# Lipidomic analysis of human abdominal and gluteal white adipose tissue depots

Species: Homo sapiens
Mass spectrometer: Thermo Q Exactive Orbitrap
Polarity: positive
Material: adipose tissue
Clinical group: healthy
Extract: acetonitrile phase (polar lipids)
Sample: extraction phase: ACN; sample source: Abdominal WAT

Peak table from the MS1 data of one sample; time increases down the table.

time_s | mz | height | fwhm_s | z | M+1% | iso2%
1248 | 657.5868 | 5.1e4 | 48 | - | - | -
1248 | 699.5975 | 5.1e4 | 22 | - | - | -
1248 | 532.4404 | 5.1e4 | 19 | - | - | -
1251 | 843.6846 | 4.6e5 | 16 | 1 | 56 | 19
1251 | 769.5279 | 2.9e5 | 16 | 1 | 46 | -
1251 | 764.5730 | 1.6e5 | 14 | - | - | -
1251 | 947.7298 | 9.7e4 | 11 | - | - | -
1251 | 931.7708 | 8.5e4 | 35 | - | - | -
1251 | 291.1951 | 7.1e4 | 386 | - | - | -
1251 | 894.8102 | 5.9e4 | 22 | - | - | -
1251 | 659.5152 | 5.7e4 | 22 | - | - | -
1251 | 549.4886 | 5.5e4 | 13 | - | - | -
1251 | 699.7970 | 5.3e4 | 43 | - | - | -
1251 | 356.3892 | 5.1e4 | 22 | - | - | -
1251 | 830.8075 | 4.6e4 | 30 | - | - | -
1253 | 341.2327 | 5.5e4 | 19 | - | - | -
1253 | 585.4777 | 5.0e4 | 16 | - | - | -
1253 | 328.2568 | 4.9e4 | 22 | - | - | -
1256 | 730.5853 | 4.6e5 | 16 | 1 | 47 | -
1256 | 713.5579 | 2.1e5 | 14 | - | - | -
1256 | 299.2223 | 6.1e4 | 347 | - | - | -
1259 | 531.4095 | 5.9e4 | 298 | - | - | -
1259 | 571.4289 | 5.8e4 | 38 | - | - | -
1259 | 450.3587 | 5.2e4 | 41 | - | - | -
1259 | 313.0976 | 4.5e4 | 11 | - | - | -
1262 | 396.9076 | 5.3e4 | 83 | - | - | -
1262 | 269.1751 | 5.1e4 | 22 | - | - | -
1262 | 528.9132 | 4.9e4 | 59 | - | - | -
1262 | 643.8363 | 4.8e4 | 30 | - | - | -
1262 | 325.2009 | 4.5e4 | 35 | - | - | -
1264 | 888.8034 | 2.1e5 | 16 | 1 | 53 | -
1264 | 817.6703 | 1.4e5 | 13 | - | - | -
1264 | 893.7584 | 1.2e5 | 29 | 1 | 75 | -
1264 | 372.0667 | 5.4e4 | 30 | - | - | -
1264 | 414.1839 | 5.1e4 | 32 | - | - | -
1267 | 335.2566 | 4.7e4 | 24 | - | - | -
1267 | 688.5227 | 4.7e4 | 65 | - | - | -
1270 | 385.1791 | 1.1e5 | 963 | - | - | -
1270 | 446.8890 | 1.1e5 | 859 | - | - | -
1270 | 378.9013 | 9.4e4 | 840 | - | - | -
1272 | 862.7876 | 4.2e5 | 21 | 1 | 65 | -
1272 | 867.7435 | 3.6e5 | 21 | 1 | 60 | -
1272 | 255.1960 | 5.7e4 | 56 | - | - | -
1272 | 461.3281 | 5.3e4 | 51 | - | - | -
1275 | 439.3160 | 4.8e4 | 37 | - | - | -
1275 | 294.2410 | 4.8e4 | 16 | - | - | -
1278 | 815.7114 | 3.1e5 | 43 | - | - | -
1278 | 270.2149 | 6.0e4 | 313 | - | - | -
1278 | 832.2428 | 5.9e4 | 27 | - | - | -
1278 | 358.3686 | 5.8e4 | 88 | - | - | -
1278 | 446.3486 | 4.9e4 | 35 | - | - | -
1280 | 417.3020 | 5.3e4 | 54 | - | - | -
1280 | 261.0929 | 5.2e4 | 38 | - | - | -
1280 | 532.8829 | 5.0e4 | 37 | - | - | -
1280 | 303.2900 | 4.7e4 | 35 | - | - | -
1283 | 974.8146 | 4.8e4 | 35 | - | - | -
1283 | 489.8773 | 4.7e4 | 32 | - | - | -
1286 | 836.7719 | 4.8e5 | 43 | 1 | 59 | -
1286 | 841.7276 | 4.1e5 | 21 | 1 | 53 | -
1286 | 281.2119 | 5.8e4 | 27 | - | - | -
1286 | 699.5977 | 5.2e4 | 19 | - | - | -
1286 | 290.8671 | 5.1e4 | 40 | - | - | -
1286 | 615.4572 | 5.0e4 | 21 | - | - | -
1286 | 333.3352 | 4.6e4 | 24 | - | - | -
1288 | 264.9289 | 5.9e4 | 21 | - | - | -
1288 | 303.1587 | 5.3e4 | 27 | - | - | -
1288 | 269.1754 | 5.1e4 | 19 | - | - | -
1291 | 300.2177 | 6.4e4 | 40 | - | - | -
1291 | 255.9786 | 5.1e4 | 86 | - | - | -
1291 | 325.2379 | 4.6e4 | 19 | - | - | -
1294 | 896.7983 | 7.9e4 | 131 | - | - | -
1294 | 672.5267 | 6.4e4 | 35 | - | - | -
1294 | 461.3652 | 5.1e4 | 16 | - | - | -
1294 | 536.8038 | 4.7e4 | 19 | - | - | -
1296 | 930.8498 | 2.2e5 | 16 | 1 | 59 | -
1296 | 933.7909 | 1.1e5 | 21 | 1 | 78 | -
1296 | 468.8161 | 4.1e4 | 19 | - | - | -
1299 | 810.7557 | 4.0e5 | 19 | 1 | 57 | 14
1299 | 816.7148 | 1.9e5 | 19 | - | - | -
1299 | 928.8348 | 1.7e5 | 19 | 1 | 70 | -
1299 | 415.1067 | 5.2e4 | 77 | - | - | -
1299 | 372.0666 | 5.0e4 | 40 | - | - | -
1302 | 688.5228 | 6.2e4 | 96 | - | - | -
1302 | 376.3068 | 5.6e4 | 66 | - | - | -
1302 | 504.3211 | 5.1e4 | 32 | - | - | -
1302 | 637.4690 | 5.1e4 | 16 | - | - | -
1304 | 905.8337 | 3.8e5 | 21 | - | - | -
1304 | 457.2758 | 6.4e4 | 332 | - | - | -
1304 | 845.8015 | 6.1e4 | 56 | - | - | -
1304 | 601.5245 | 5.8e4 | 59 | - | - | -
1304 | 426.2192 | 5.7e4 | 45 | - | - | -
1304 | 852.7313 | 5.3e4 | 51 | - | - | -
1304 | 263.0820 | 5.1e4 | 91 | - | - | -
1304 | 497.8322 | 4.9e4 | 45 | - | - | -
1307 | 313.0978 | 6.2e4 | 40 | - | - | -
1307 | 837.7383 | 5.8e4 | 37 | - | - | -
1307 | 582.8638 | 5.6e4 | 123 | - | - | -
1310 | 311.9297 | 1.7e5 | 1201 | - | - | -
1310 | 571.4299 | 6.2e4 | 32 | - | - | -
1310 | 516.3917 | 5.5e4 | 106 | - | - | -
